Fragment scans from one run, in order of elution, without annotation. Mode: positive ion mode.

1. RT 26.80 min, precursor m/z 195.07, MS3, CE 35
98.0739/92; 124.9572/107; 167.1025/999

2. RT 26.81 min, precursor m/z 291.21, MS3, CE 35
166.1644/225; 193.2143/24; 263.3134/999

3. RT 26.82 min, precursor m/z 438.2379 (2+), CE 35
227.0503/82; 357.3066/38; 396.4074/522; 411.3354/702; 412.2845/35; 420.3055/773; 429.3532/999; 613.3765/38; 631.4097/66; 649.3510/226

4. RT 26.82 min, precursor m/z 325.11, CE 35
144.8564/106; 162.7994/98; 246.9778/107; 259.0590/113; 268.0640/999; 269.2382/806; 271.0041/204; 288.2563/101; 288.9165/602; 306.9596/255

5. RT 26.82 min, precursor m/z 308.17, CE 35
195.1561/999; 291.2082/190

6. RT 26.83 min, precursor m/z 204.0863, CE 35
113.9889/531; 125.8984/317; 126.8832/67; 137.9287/193; 143.9939/606; 144.9329/93; 150.0743/79; 156.0471/258; 167.9864/999; 186.0780/578

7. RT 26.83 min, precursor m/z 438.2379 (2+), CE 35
227.0157/34; 357.4551/55; 396.4575/442; 411.4999/431; 420.4431/637; 429.4295/999; 631.3528/45; 632.4510/21; 649.3384/185; 650.5234/40

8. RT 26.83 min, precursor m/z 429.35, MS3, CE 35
226.8591/99; 245.2671/43; 355.3422/30; 396.3304/902; 397.5091/46; 402.5660/171; 411.4224/999; 420.3893/362

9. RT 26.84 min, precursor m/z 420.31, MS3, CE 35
210.2778/22; 244.1288/40; 317.3210/172; 396.3973/359; 402.3813/243; 407.0201/68; 407.8662/60; 411.3188/999

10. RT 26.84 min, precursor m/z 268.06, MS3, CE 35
211.9685/999

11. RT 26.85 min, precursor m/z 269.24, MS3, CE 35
116.8628/29; 121.0002/51; 157.1547/27; 212.1107/515; 213.1784/999; 252.2804/82; 253.0645/111

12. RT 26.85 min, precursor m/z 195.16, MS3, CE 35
97.9690/68; 124.9993/120; 167.0402/999

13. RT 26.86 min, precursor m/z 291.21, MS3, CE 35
166.1421/336; 263.2245/999

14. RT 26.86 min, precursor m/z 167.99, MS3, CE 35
94.1679/75; 97.8852/112; 110.0490/999; 122.1775/124; 123.7514/383; 125.8070/560; 126.8647/108; 138.0494/158; 140.0508/139; 150.0330/647

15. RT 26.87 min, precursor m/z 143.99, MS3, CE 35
84.1439/46; 125.9850/999

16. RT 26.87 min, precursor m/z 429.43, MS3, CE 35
199.1968/63; 227.0512/54; 245.0627/26; 357.5998/76; 362.2685/50; 396.3508/585; 396.9568/107; 402.3475/59; 411.4014/999; 420.4312/310

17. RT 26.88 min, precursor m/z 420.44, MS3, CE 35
243.2530/56; 317.2650/146; 345.8080/61; 396.3308/540; 396.9426/116; 398.1430/85; 402.4164/307; 406.4434/166; 411.3025/999; 411.9134/366

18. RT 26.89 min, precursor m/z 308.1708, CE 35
195.0929/999; 291.1409/231

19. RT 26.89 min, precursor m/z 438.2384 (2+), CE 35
227.0690/54; 396.2939/310; 397.0114/108; 411.4866/448; 420.4406/870; 429.3992/999; 430.5172/40; 631.4338/44; 649.3575/123; 650.4701/37

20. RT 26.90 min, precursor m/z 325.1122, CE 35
162.8368/167; 212.1167/62; 253.0255/62; 259.3073/31; 268.0924/747; 269.1804/999; 271.0535/186; 288.9902/694; 295.1593/98; 307.0835/351

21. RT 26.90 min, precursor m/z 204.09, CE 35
95.9133/159; 114.0097/660; 125.9327/370; 138.0353/296; 143.9999/782; 144.8962/126; 155.9873/236; 162.8901/53; 167.9621/999; 186.0826/566

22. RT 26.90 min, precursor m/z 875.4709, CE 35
577.5557/88; 695.1892/48; 713.4179/179; 749.4731/34; 755.0084/29; 791.4220/59; 803.5638/30; 821.5453/484; 839.5368/447; 857.5928/999

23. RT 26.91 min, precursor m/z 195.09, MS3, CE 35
97.9669/86; 124.9948/134; 167.0491/999

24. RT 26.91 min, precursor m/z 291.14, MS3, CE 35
166.0582/251; 263.1456/999

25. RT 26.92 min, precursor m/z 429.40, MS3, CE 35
227.2654/43; 357.4603/80; 396.4392/888; 402.4756/94; 411.4025/999; 420.2746/580; 420.9102/51

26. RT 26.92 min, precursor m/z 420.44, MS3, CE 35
290.1126/48; 317.2476/242; 335.0877/35; 396.3820/774; 397.0659/88; 402.3827/872; 403.1521/157; 406.7415/91; 411.3469/999; 411.9735/319

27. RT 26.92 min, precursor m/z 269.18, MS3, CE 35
211.9334/632; 213.1289/999; 237.0007/56

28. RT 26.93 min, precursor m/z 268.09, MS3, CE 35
148.9998/56; 212.1241/999; 213.1406/29; 252.0666/219

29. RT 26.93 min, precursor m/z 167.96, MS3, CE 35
79.8135/92; 108.1183/153; 110.0321/999; 121.7822/227; 126.0965/366; 137.9511/183; 139.9673/159; 150.0230/881

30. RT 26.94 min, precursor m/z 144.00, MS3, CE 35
126.0102/999

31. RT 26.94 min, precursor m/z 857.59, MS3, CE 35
559.3709/47; 761.6974/338; 791.8012/191; 800.2463/484; 821.3381/999; 839.4781/361

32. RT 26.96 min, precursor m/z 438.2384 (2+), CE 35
227.1466/28; 357.2433/38; 396.4952/576; 402.4694/30; 411.4757/624; 420.4508/882; 421.4172/29; 429.4114/999; 649.4132/78; 650.5781/29

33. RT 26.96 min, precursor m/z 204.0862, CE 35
95.8782/130; 113.9979/649; 125.9035/384; 137.9374/226; 143.9642/534; 150.0654/106; 156.0714/235; 167.9315/999; 186.1070/668; 187.0245/115

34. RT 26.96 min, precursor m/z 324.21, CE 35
268.1637/999

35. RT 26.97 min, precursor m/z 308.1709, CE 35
168.0173/21; 195.0895/786; 196.1422/999; 212.1319/34; 249.1543/23; 291.1032/125; 292.1129/308

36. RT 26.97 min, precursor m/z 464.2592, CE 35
241.1431/218; 330.6700/89; 333.3685/102; 350.1642/180; 410.3067/624; 428.2652/999; 446.3907/401; 452.0931/163; 452.7080/56; 456.5477/92

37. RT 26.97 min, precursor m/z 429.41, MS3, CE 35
198.9880/39; 227.0298/84; 243.4574/40; 343.2920/63; 357.2560/172; 396.2931/699; 396.9823/216; 411.2962/999; 412.0164/122; 420.4607/853

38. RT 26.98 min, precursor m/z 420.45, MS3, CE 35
317.0964/129; 335.0823/32; 362.2330/27; 396.4678/652; 402.3960/372; 406.1779/74; 411.5821/999

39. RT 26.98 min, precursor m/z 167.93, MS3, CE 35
70.9113/80; 80.1218/91; 98.0244/192; 108.1151/221; 109.9318/898; 124.7508/191; 126.0474/999; 126.8758/152; 137.9984/301; 150.2283/378

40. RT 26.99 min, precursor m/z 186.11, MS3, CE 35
60.1286/102; 121.7486/66; 126.0812/525; 142.2436/101; 144.0426/131; 156.1654/145; 168.0563/999

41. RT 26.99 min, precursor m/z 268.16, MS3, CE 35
119.9617/30; 212.1340/999; 252.1497/24

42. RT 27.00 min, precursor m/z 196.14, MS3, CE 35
125.1069/96; 125.9517/28; 154.1375/43; 167.1661/28; 168.0971/999

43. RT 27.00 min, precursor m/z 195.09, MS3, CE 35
97.9617/61; 125.0652/187; 167.1210/999

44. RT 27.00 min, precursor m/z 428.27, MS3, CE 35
241.2241/139; 269.3802/69; 350.3160/162; 410.3483/999; 411.1702/92; 418.7076/95

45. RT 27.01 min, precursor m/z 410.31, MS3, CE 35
241.2804/118; 279.0432/59; 322.3108/30; 333.4701/20; 350.3329/999; 375.4928/24; 393.2630/102

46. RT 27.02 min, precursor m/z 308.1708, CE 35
195.0927/794; 196.1475/999; 291.2008/163; 292.3094/276

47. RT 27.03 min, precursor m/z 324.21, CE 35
268.2178/999; 306.0818/26; 306.7881/22

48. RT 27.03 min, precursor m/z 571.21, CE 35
247.2015/64; 325.2258/152; 391.2686/72; 488.8730/50; 522.0077/89; 535.2432/999; 552.2864/48; 553.3002/844; 557.3643/40; 561.5284/48

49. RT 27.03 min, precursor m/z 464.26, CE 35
241.1171/100; 260.2547/140; 297.1451/47; 315.3015/49; 350.3397/310; 410.4413/999; 428.3430/518; 429.4908/96; 446.3665/573; 452.6896/80

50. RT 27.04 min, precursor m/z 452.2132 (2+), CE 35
308.2500/95; 329.2768/105; 362.2353/303; 371.8892/79; 434.4676/591; 443.2196/999; 443.9273/85; 639.2832/66; 657.2303/191; 898.9353/63

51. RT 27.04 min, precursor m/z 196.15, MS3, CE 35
70.2564/35; 98.9889/78; 126.2018/22; 167.4283/230; 168.0840/999

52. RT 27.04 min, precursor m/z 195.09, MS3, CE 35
94.4212/28; 98.0035/84; 125.0154/152; 167.0447/999; 167.6826/22

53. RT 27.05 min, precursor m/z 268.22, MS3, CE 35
212.1013/999; 252.1739/36

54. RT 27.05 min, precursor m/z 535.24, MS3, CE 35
325.3158/999; 355.0531/810

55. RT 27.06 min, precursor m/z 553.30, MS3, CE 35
325.1163/78; 354.5671/42; 355.2640/56; 372.9960/62; 391.3120/80; 535.2779/999

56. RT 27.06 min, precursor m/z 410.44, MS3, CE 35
185.3556/21; 241.1672/104; 350.3388/999

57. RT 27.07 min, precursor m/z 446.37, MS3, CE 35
207.2521/87; 241.2795/168; 321.1469/130; 350.2904/48; 410.3581/999; 428.2200/530

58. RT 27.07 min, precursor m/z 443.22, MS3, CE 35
219.0932/135; 237.1578/49; 247.1462/295; 329.3012/263; 344.2942/43; 353.3792/65; 362.3051/999; 411.3072/192; 423.3419/56; 435.3486/115

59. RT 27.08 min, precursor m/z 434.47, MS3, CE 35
239.5453/173; 329.2711/694; 344.2377/999; 344.9108/490; 404.1558/541

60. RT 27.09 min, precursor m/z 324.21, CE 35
212.0562/25; 268.1799/999

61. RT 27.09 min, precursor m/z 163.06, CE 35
88.9197/24; 96.9772/31; 107.1428/29; 115.0373/44; 116.8900/593; 142.1021/35; 144.8501/999

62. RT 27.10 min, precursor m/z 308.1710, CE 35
195.0229/923; 196.0598/999; 291.2317/202; 292.3042/310

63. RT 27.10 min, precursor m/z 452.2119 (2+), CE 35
329.2245/40; 362.2526/161; 371.2868/68; 434.1937/87; 434.8988/39; 439.7611/28; 443.3103/999; 552.3561/24; 639.3442/24; 657.4372/76

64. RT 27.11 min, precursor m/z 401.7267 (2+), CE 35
244.1600/334; 299.2021/679; 378.2473/133; 384.1291/175; 388.3200/157; 392.9675/242; 501.8626/114; 504.2816/999; 559.4651/791; 656.5217/169

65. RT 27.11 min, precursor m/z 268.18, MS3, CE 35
212.0719/999; 252.3108/81

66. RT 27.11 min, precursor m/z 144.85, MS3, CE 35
71.0326/135; 84.8524/119; 99.1951/260; 108.8969/665; 116.8385/175; 126.7289/999

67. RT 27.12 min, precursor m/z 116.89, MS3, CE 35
70.8589/163; 80.9346/379; 99.0050/999

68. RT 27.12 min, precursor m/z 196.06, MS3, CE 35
98.0005/41; 124.8888/47; 125.9689/86; 167.0800/112; 168.0544/999

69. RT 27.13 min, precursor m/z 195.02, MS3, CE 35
98.0215/109; 125.4087/73; 153.1367/30; 167.1526/999

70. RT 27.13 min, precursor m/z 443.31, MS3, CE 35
219.1783/233; 246.9748/271; 271.2161/213; 294.4760/186; 329.3309/495; 344.3945/438; 362.2901/999; 363.8124/106; 393.8376/173; 434.1926/403

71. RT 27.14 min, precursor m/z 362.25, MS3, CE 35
246.8165/710; 339.2292/305; 353.8512/999

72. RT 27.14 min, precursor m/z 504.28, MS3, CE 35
146.7203/330; 227.1685/190; 244.0951/999; 358.2933/390; 462.4187/472

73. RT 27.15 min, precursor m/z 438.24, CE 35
357.3950/30; 396.3272/710; 397.0091/88; 402.2358/58; 411.3981/999; 420.3078/850; 429.2051/845; 429.9088/42

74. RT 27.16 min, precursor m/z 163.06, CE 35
84.9237/42; 96.9789/88; 102.9812/38; 106.9822/58; 114.8953/111; 116.9150/750; 127.0288/105; 134.9232/232; 141.8775/22; 144.9517/999

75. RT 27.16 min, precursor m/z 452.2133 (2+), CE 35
329.4569/33; 362.3914/185; 371.2511/51; 419.7139/26; 434.2404/192; 439.7946/27; 443.3604/999; 445.0272/27; 658.4129/26; 738.4048/28

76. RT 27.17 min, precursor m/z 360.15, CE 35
213.1671/198; 259.0608/121; 288.8644/172; 299.9532/98; 306.8200/99; 324.2313/379; 324.9357/842; 329.8836/71; 341.9665/270; 342.8761/999

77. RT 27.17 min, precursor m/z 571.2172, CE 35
247.0742/44; 325.2170/111; 388.0480/84; 425.5151/77; 521.8344/39; 535.2129/858; 553.1813/999; 560.5132/259

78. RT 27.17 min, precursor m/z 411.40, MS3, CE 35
209.3048/152; 245.3618/100; 307.1804/473; 317.1874/219; 335.2488/285; 345.7460/330; 349.5064/146; 396.4232/390; 402.3047/999; 403.0051/366

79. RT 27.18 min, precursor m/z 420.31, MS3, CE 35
242.9919/31; 245.3784/69; 317.1216/314; 323.0323/33; 378.1947/91; 396.3070/726; 402.2773/686; 411.2780/999; 411.9950/73; 417.3010/25

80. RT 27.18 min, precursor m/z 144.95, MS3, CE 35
70.9832/293; 84.9262/466; 100.9535/750; 116.9332/168; 126.9243/999

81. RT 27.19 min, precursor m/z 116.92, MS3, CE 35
70.9542/385; 98.8854/999

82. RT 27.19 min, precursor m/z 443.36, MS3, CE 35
219.2049/155; 247.1022/331; 329.3806/999; 344.2542/662; 353.2644/710; 362.4373/837; 405.3921/128; 411.3228/520; 422.8509/524; 434.3179/169

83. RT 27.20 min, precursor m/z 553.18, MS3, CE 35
247.1344/223; 325.1283/743; 391.3287/303; 516.3971/86; 534.0588/108; 535.1837/999

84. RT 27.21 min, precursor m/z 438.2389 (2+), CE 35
357.2280/93; 396.3521/738; 402.1473/76; 411.4434/999; 420.2544/934; 420.8880/145; 429.2949/939; 429.9927/69; 502.5097/29; 649.4850/40

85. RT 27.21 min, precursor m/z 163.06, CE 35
84.8875/35; 88.8921/30; 96.8589/41; 106.8923/56; 116.8617/578; 126.9345/133; 134.9100/300; 144.9163/999

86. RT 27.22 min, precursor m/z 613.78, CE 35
204.1571/89; 364.9761/131; 523.3383/386; 565.3204/475; 568.0578/316; 578.2917/258; 580.8630/477; 595.5023/99; 598.4809/999; 602.5676/642

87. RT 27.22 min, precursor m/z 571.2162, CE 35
247.2635/31; 325.3032/95; 354.9969/109; 391.2827/42; 521.3224/71; 524.7402/49; 535.2219/999; 545.7054/96; 552.4727/86; 553.2809/651

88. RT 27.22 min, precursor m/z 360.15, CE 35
212.9816/132; 233.9979/68; 288.9727/170; 306.9899/224; 309.9951/107; 311.8469/108; 323.7798/212; 324.9205/676; 342.1751/341; 342.9771/999

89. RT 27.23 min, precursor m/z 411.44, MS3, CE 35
245.1611/112; 261.9856/118; 307.2602/93; 317.1129/213; 334.9858/92; 337.8544/153; 346.8615/159; 354.8415/267; 378.4032/169; 402.3145/999

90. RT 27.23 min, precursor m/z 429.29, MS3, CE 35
335.1356/26; 357.4941/20; 396.3058/883; 397.0817/54; 402.4545/33; 404.6849/26; 411.3121/999; 412.7632/170; 420.4013/328

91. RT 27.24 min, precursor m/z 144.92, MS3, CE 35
73.0048/168; 85.0803/442; 98.8639/301; 103.9604/123; 126.7124/999

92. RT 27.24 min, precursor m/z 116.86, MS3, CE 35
68.8875/72; 72.6174/436; 98.9156/999

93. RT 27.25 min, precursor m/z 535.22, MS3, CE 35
196.1724/57; 235.3017/55; 237.1737/82; 307.4861/106; 325.2125/999; 355.3906/48; 373.0326/100; 373.6395/113

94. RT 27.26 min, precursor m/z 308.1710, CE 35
195.0575/999; 291.1808/209

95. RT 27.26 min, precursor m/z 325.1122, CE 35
162.8311/94; 212.1849/42; 253.0332/81; 258.9242/57; 268.1527/999; 269.2790/640; 271.0663/149; 288.3394/74; 289.0000/407; 307.1550/125

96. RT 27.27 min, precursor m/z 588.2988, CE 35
285.0947/31; 356.3607/43; 366.2418/91; 374.2721/51; 384.1974/435; 402.2229/999; 480.1116/22; 499.0057/24; 570.4979/35

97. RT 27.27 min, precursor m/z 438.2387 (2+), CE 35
347.9541/27; 357.1567/60; 392.2311/31; 396.3166/724; 402.1879/40; 411.3799/719; 420.2307/999; 420.9476/104; 429.3433/758; 649.4135/50

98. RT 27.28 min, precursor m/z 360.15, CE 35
165.9575/104; 180.0583/71; 213.2295/290; 234.2728/130; 241.1985/59; 306.7392/59; 324.9257/999; 329.2319/56; 343.1342/166; 347.8245/288

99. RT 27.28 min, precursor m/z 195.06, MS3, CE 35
97.8571/45; 125.0610/141; 167.1537/999

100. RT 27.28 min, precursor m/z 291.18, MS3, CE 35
166.0937/221; 193.2440/56; 253.9541/33; 263.2200/999

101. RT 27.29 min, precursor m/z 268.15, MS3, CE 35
182.9791/23; 184.1440/36; 212.1271/999; 252.1273/35

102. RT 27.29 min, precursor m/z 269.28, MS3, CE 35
212.2435/604; 213.1168/999; 253.0466/189

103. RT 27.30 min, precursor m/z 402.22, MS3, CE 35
216.3945/44; 251.7244/28; 274.3506/25; 358.2502/57; 366.1364/63; 367.2033/44; 384.2394/999; 385.0278/71

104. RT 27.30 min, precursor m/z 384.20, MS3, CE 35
155.3203/55; 183.4348/54; 187.0246/122; 202.3600/179; 255.0632/61; 285.1015/999; 338.1429/169; 339.1125/88; 356.0128/139; 366.3340/894

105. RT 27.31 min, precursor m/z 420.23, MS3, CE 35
318.2332/28; 396.4881/135; 402.3356/334; 406.3428/42; 411.4085/999

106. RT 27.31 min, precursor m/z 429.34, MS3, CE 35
226.9569/205; 357.4821/72; 387.3790/63; 396.4156/519; 411.3817/999; 420.2970/925; 427.2878/99

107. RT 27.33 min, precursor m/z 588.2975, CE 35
285.2057/24; 356.1495/22; 366.2296/78; 374.2313/49; 384.2027/541; 402.1479/999; 542.0353/26; 575.7838/29

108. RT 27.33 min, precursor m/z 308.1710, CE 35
195.1147/999; 291.2451/231

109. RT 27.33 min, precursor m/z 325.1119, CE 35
162.8748/53; 217.0074/46; 247.1256/56; 253.1076/94; 259.2161/40; 268.1562/999; 269.2166/719; 270.9800/144; 288.8074/486; 307.0967/154

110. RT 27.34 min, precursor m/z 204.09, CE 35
95.9834/168; 114.0130/606; 125.9778/407; 137.9997/342; 144.0456/445; 149.9797/85; 156.0394/250; 168.0007/999; 186.0751/548; 187.0163/89

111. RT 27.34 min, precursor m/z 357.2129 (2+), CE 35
199.1114/124; 227.0297/343; 228.1423/25; 348.6128/71; 373.4238/44; 487.3222/999; 488.3780/178; 600.3542/155

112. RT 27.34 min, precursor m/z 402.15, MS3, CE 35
201.2119/37; 285.1978/43; 303.5262/27; 356.2908/31; 358.1915/72; 366.3089/61; 374.0365/75; 384.1490/999; 385.0370/48

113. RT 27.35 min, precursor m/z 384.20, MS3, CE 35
201.0287/61; 239.6815/59; 269.8324/80; 285.1655/945; 296.9089/65; 325.0134/28; 338.1912/272; 339.3854/60; 356.1365/999; 366.0990/561

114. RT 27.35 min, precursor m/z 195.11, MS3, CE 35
97.9619/68; 124.9166/192; 167.1713/999

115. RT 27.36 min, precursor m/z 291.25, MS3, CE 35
166.0768/291; 263.2155/999

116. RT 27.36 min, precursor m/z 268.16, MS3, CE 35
149.0597/56; 212.1170/999; 213.0385/48

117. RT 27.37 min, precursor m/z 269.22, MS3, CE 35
160.9607/173; 212.0614/477; 213.1544/999; 253.3322/60

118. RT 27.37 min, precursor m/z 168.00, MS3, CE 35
70.0090/64; 108.0139/59; 109.8857/417; 125.8263/999; 127.0765/37; 138.1485/37; 139.9054/40; 150.0928/505

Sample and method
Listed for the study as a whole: food metagenome, blank sample
Acquired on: LTQ-FT (Thermo Fisher Scientific)
Run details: organism: food metagenome; food: Lactic acid bacteria beverages
Title: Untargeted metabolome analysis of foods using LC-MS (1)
